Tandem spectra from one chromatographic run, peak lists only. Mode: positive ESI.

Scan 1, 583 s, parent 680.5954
{255.210, 0.180} {536.538, 0.075} {537.483, 0.042} {537.543, 0.052} {538.513, 0.060} {623.405, 0.040} {625.418, 0.144} {626.419, 0.088} {663.594, 0.043} {680.597, 1.000}

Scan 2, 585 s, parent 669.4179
{414.297, 0.019} {669.419, 1.000}

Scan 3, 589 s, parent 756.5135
{464.283, 0.014} {474.351, 0.020} {476.230, 0.013} {476.276, 0.107} {477.279, 0.022} {553.402, 0.012} {753.527, 0.064} {754.534, 0.054} {754.599, 0.016} {756.515, 1.000}

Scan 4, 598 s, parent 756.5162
{255.212, 0.026} {474.261, 0.039} {486.264, 0.035} {625.412, 0.033} {696.576, 0.024} {753.549, 0.042} {756.516, 1.000}

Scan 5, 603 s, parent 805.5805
{216.923, 0.013} {269.254, 0.025} {639.498, 0.019} {640.493, 0.013} {801.495, 0.030} {801.604, 0.013} {802.501, 0.102} {803.495, 0.053} {805.579, 1.000}

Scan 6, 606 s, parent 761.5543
{148.004, 0.013} {339.278, 0.012} {419.248, 0.011} {420.258, 0.011} {699.486, 0.012} {700.502, 0.019} {757.465, 0.021} {758.476, 0.158} {759.471, 0.056} {761.554, 1.000}

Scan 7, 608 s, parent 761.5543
{148.004, 0.020} {206.895, 0.023} {216.922, 0.061} {264.852, 0.021} {700.498, 0.027} {757.476, 0.031} {758.471, 0.351} {759.478, 0.119} {759.538, 0.034} {761.555, 1.000}

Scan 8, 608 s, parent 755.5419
{216.924, 0.057} {269.249, 0.287} {419.255, 0.057} {474.338, 0.069} {696.607, 0.059} {699.495, 0.068} {700.503, 0.041} {753.526, 0.038} {753.584, 0.038} {755.542, 1.000}

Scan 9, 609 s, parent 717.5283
{138.911, 0.009} {237.081, 0.011} {339.277, 0.012} {414.301, 0.027} {415.305, 0.012} {419.250, 0.013} {713.445, 0.018} {714.448, 0.189} {715.452, 0.052} {717.526, 1.000}

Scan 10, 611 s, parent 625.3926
{393.972, 0.032} {455.988, 0.029} {475.996, 0.031} {477.989, 0.050} {540.006, 0.146} {541.009, 0.026} {558.016, 0.044} {622.029, 1.000} {623.031, 0.250} {625.393, 0.299}

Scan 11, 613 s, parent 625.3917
{393.970, 0.026} {415.976, 0.024} {455.989, 0.032} {477.988, 0.047} {540.007, 0.130} {541.010, 0.023} {558.016, 0.048} {622.029, 1.000} {623.031, 0.256} {625.393, 0.336}

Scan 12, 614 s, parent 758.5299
{226.955, 0.008} {242.852, 0.008} {476.275, 0.070} {477.279, 0.043} {755.539, 0.018} {756.534, 0.022} {758.529, 1.000}

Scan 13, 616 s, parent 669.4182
{206.894, 0.012} {216.921, 0.009} {269.252, 0.016} {414.299, 0.009} {629.367, 0.027} {630.382, 0.009} {666.627, 0.032} {667.488, 0.139} {667.616, 0.010} {669.418, 1.000}

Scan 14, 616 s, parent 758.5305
{361.232, 0.023} {476.275, 0.152} {477.283, 0.044} {486.268, 0.018} {755.522, 0.031} {756.528, 0.034} {758.530, 1.000}

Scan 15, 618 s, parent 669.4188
{80.950, 0.011} {201.165, 0.010} {382.350, 0.010} {414.300, 0.015} {629.376, 0.012} {630.390, 0.012} {666.607, 0.017} {667.492, 0.062} {667.624, 0.029} {669.419, 1.000}

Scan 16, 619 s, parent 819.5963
{277.218, 0.012} {283.265, 0.017} {284.268, 0.025} {699.488, 0.020} {701.515, 0.009} {758.529, 0.033} {759.542, 0.022} {816.603, 0.028} {817.493, 0.010} {819.595, 1.000}

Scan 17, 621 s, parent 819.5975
{226.953, 0.032} {699.489, 0.048} {700.496, 0.033} {758.528, 0.052} {816.604, 0.047} {817.550, 0.021} {817.599, 0.018} {819.596, 1.000}

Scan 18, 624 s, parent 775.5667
{223.065, 0.030} {226.952, 0.043} {359.026, 0.028} {419.256, 0.025} {714.502, 0.070} {772.549, 0.075} {773.043, 0.060} {773.537, 0.043} {773.584, 0.029} {775.570, 1.000}

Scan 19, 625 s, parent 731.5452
{216.925, 0.008} {283.263, 0.007} {284.268, 0.007} {419.255, 0.028} {669.416, 0.005} {675.484, 0.006} {728.488, 0.006} {728.550, 0.012} {729.422, 0.009} {731.543, 1.000}

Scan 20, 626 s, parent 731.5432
{226.951, 0.006} {233.192, 0.006} {419.251, 0.025} {420.255, 0.006} {437.339, 0.007} {728.497, 0.007} {728.550, 0.016} {729.430, 0.008} {729.597, 0.007} {731.544, 1.000}

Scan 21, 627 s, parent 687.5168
{216.921, 0.005} {684.505, 0.008} {684.967, 0.006} {685.403, 0.011} {685.436, 0.011} {687.516, 1.000}

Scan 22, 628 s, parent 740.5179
{226.949, 0.012} {419.255, 0.032} {460.281, 0.189} {461.284, 0.054} {474.337, 0.019} {669.413, 0.010} {701.509, 0.032} {737.544, 0.050} {738.555, 0.016} {740.519, 1.000}

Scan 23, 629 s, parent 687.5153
{216.924, 0.008} {233.196, 0.009} {449.287, 0.010} {629.441, 0.008} {683.514, 0.009} {684.527, 0.027} {685.200, 0.011} {685.386, 0.019} {685.560, 0.018} {687.517, 1.000}

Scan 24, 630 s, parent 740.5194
{419.254, 0.076} {460.281, 0.204} {461.284, 0.057} {474.342, 0.019} {679.535, 0.018} {699.487, 0.012} {701.504, 0.040} {702.515, 0.019} {737.551, 0.023} {740.519, 1.000}

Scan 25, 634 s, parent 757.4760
{206.896, 0.022} {216.926, 0.027} {226.954, 0.042} {419.253, 0.026} {420.263, 0.026} {474.335, 0.039} {475.346, 0.031} {701.507, 0.025} {753.995, 0.021} {757.469, 1.000}

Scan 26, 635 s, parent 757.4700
{90.977, 0.030} {226.953, 0.033} {419.249, 0.062} {420.257, 0.030} {474.353, 0.038} {475.350, 0.029} {701.508, 0.067} {702.507, 0.036} {754.530, 0.033} {757.471, 1.000}

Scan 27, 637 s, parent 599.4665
{80.949, 0.037} {90.977, 0.081} {145.104, 0.029} {216.921, 0.029} {226.956, 0.034} {341.352, 0.029} {361.234, 0.039} {487.353, 0.027} {597.350, 0.044} {599.465, 1.000}

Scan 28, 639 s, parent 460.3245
{90.977, 0.029} {158.965, 0.036} {184.890, 0.017} {194.028, 0.162} {195.036, 0.091} {405.274, 0.015} {457.312, 0.014} {457.354, 0.021} {458.379, 0.015} {460.324, 1.000}

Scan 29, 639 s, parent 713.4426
{80.946, 0.018} {216.919, 0.015} {218.918, 0.013} {226.950, 0.014} {709.670, 0.013} {713.445, 1.000}

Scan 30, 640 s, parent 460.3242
{80.948, 0.022} {184.889, 0.018} {194.028, 0.146} {195.036, 0.109} {405.267, 0.020} {460.324, 1.000}

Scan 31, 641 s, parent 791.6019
{187.037, 0.064} {188.039, 0.049} {196.864, 0.041} {216.921, 0.030} {218.920, 0.033} {226.951, 0.032} {537.346, 0.031} {625.391, 0.037} {791.600, 1.000}

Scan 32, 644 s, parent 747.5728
{216.922, 0.088} {493.315, 0.023} {669.426, 0.039} {701.507, 0.035} {745.560, 0.030} {747.575, 1.000}

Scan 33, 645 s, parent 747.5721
{90.978, 0.070} {142.939, 0.059} {158.965, 0.055} {216.924, 0.158} {226.953, 0.062} {669.416, 0.107} {701.515, 0.260} {702.516, 0.155} {703.523, 0.059} {747.575, 1.000}

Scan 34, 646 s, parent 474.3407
{208.041, 0.141} {209.050, 0.074} {471.332, 0.086} {472.329, 0.051} {474.340, 1.000}

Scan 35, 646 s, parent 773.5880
{216.924, 0.069} {218.920, 0.028} {223.061, 0.031} {355.072, 0.047} {493.310, 0.032} {702.505, 0.038} {703.518, 0.040} {713.441, 0.032} {754.515, 0.032} {773.589, 1.000}

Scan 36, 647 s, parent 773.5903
{355.075, 0.075} {702.514, 0.120} {703.517, 0.071} {735.444, 0.051} {773.592, 1.000}

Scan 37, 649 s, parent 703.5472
{216.921, 0.060} {226.952, 0.039} {299.061, 0.052} {355.069, 0.052} {417.237, 0.034} {419.255, 0.128} {420.261, 0.038} {625.393, 0.053} {701.511, 0.323} {703.547, 1.000}

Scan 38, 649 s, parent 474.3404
{80.949, 0.053} {208.042, 0.077} {209.052, 0.075} {471.330, 0.113} {472.329, 0.078} {474.341, 1.000}

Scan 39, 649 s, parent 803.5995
{226.953, 0.025} {675.490, 0.047} {734.472, 0.020} {801.497, 0.430} {802.041, 0.020} {803.601, 1.000}

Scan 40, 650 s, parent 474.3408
{90.979, 0.048} {158.965, 0.077} {208.041, 0.093} {209.050, 0.041} {471.326, 0.078} {474.341, 1.000}

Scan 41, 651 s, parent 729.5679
{158.969, 0.024} {216.923, 0.027} {226.953, 0.018} {670.427, 0.016} {675.480, 0.016} {685.437, 1.000} {686.439, 0.684} {687.444, 0.181} {727.463, 0.018} {729.564, 0.476}

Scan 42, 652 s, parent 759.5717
{98.078, 0.015} {101.073, 0.297} {216.923, 0.016} {226.951, 0.019} {663.457, 0.020} {701.509, 0.037} {702.501, 0.015} {757.473, 0.572} {757.549, 0.022} {759.575, 1.000}

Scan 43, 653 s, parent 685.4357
{682.610, 0.006} {685.435, 1.000}

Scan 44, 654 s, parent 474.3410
{208.043, 0.114} {209.051, 0.046} {210.058, 0.010} {471.329, 0.017} {474.340, 1.000}

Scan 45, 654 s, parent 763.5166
{101.073, 1.000} {102.076, 0.126} {216.923, 0.063} {226.951, 0.034} {419.264, 0.049} {701.503, 0.044} {702.514, 0.038} {759.578, 0.043} {760.581, 0.415} {761.585, 0.263}

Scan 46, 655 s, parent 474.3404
{208.043, 0.147} {209.050, 0.077} {210.043, 0.007} {474.340, 1.000}

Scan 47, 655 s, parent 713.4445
{206.893, 0.014} {216.921, 0.031} {218.921, 0.014} {226.951, 0.026} {311.295, 0.054} {312.306, 0.017} {713.444, 1.000}

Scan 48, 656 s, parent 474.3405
{208.044, 0.158} {209.051, 0.087} {210.049, 0.010} {211.046, 0.006} {474.340, 1.000}

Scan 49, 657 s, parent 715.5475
{158.967, 0.020} {226.949, 0.019} {460.279, 0.017} {713.126, 0.016} {713.444, 1.000} {715.547, 0.458}

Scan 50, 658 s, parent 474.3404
{208.044, 0.158} {209.050, 0.071} {210.049, 0.009} {474.340, 1.000}

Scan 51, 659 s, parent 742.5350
{419.254, 0.009} {420.256, 0.005} {460.280, 0.176} {461.284, 0.070} {462.291, 0.011} {474.336, 0.019} {681.536, 0.009} {739.479, 0.006} {740.148, 0.006} {742.535, 1.000}

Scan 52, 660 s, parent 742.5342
{460.280, 0.198} {461.284, 0.064} {462.291, 0.007} {474.339, 0.011} {475.344, 0.008} {742.535, 1.000}

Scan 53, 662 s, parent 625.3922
{393.972, 0.032} {415.972, 0.028} {455.989, 0.025} {477.991, 0.054} {540.005, 0.123} {541.011, 0.034} {558.018, 0.034} {622.029, 0.991} {623.031, 0.260} {625.392, 1.000}

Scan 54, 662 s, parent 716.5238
{158.964, 0.017} {216.921, 0.035} {361.247, 0.021} {460.276, 0.110} {461.283, 0.053} {713.349, 0.018} {713.445, 1.000} {713.586, 0.020} {714.449, 0.477} {716.519, 0.584}

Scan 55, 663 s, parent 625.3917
{331.956, 0.027} {393.968, 0.024} {415.970, 0.029} {455.990, 0.028} {477.988, 0.067} {540.004, 0.136} {558.019, 0.046} {622.029, 1.000} {623.031, 0.225} {625.393, 0.995}

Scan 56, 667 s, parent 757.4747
{474.343, 0.023} {754.500, 0.033} {757.471, 1.000}

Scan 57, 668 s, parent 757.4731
{218.917, 0.032} {226.952, 0.058} {755.505, 0.028} {757.469, 1.000}

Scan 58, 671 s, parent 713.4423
{90.979, 0.016} {158.966, 0.020} {216.922, 0.043} {226.952, 0.047} {710.158, 0.016} {710.229, 0.025} {710.484, 0.015} {710.729, 0.022} {711.164, 0.020} {713.443, 1.000}

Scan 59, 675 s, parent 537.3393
{90.976, 0.006} {142.061, 0.008} {281.299, 0.031} {282.281, 0.146} {283.286, 0.029} {299.303, 0.012} {300.308, 0.007} {535.318, 0.006} {537.340, 1.000}

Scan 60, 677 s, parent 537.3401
{271.273, 0.009} {281.295, 0.120} {282.280, 0.646} {283.284, 0.139} {284.289, 0.022} {299.304, 0.156} {300.309, 0.034} {425.220, 0.007} {535.320, 0.008} {537.340, 1.000}

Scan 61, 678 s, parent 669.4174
{158.964, 0.020} {226.951, 0.038} {311.297, 0.012} {669.417, 1.000}

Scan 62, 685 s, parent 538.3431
{171.058, 0.013} {199.093, 0.017} {281.296, 0.180} {282.280, 1.000} {283.284, 0.184} {284.291, 0.018} {299.306, 0.178} {300.314, 0.030} {301.321, 0.015} {538.343, 0.545}

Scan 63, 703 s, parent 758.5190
{158.968, 0.053} {216.926, 0.050} {226.958, 0.072} {669.426, 0.050} {747.008, 0.052} {758.521, 1.000}

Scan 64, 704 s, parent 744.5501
{460.282, 0.266} {461.284, 0.062} {462.296, 0.020} {744.550, 1.000}

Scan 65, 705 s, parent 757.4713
{216.923, 0.069} {474.348, 0.049} {755.516, 0.055} {757.473, 1.000}

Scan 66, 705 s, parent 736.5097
{158.965, 0.047} {226.952, 0.109} {474.340, 0.049} {625.411, 0.036} {669.415, 0.120} {670.424, 0.065} {736.510, 1.000}

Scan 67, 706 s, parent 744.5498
{460.277, 0.237} {461.281, 0.063} {581.362, 0.042} {744.552, 1.000}

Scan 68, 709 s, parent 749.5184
{158.967, 0.065} {226.954, 0.088} {361.232, 0.048} {669.418, 0.122} {746.565, 0.061} {749.519, 1.000}

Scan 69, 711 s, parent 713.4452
{158.968, 0.062} {216.924, 0.020} {226.952, 0.041} {537.350, 0.024} {581.380, 0.028} {713.443, 1.000}

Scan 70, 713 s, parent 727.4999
{158.964, 0.074} {403.257, 0.107} {669.410, 0.052} {685.434, 0.159} {686.445, 0.074} {713.786, 0.052} {727.503, 1.000}

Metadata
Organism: Homo sapiens
Instrument: maXis
Preparation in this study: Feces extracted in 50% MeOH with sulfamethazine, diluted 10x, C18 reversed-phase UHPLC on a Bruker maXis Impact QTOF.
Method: C18 RP-UHPLC, Bruker maXis Impact
Clinical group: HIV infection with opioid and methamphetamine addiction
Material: feces
Treatment: with buffer
Extract: 50% methanol
Project: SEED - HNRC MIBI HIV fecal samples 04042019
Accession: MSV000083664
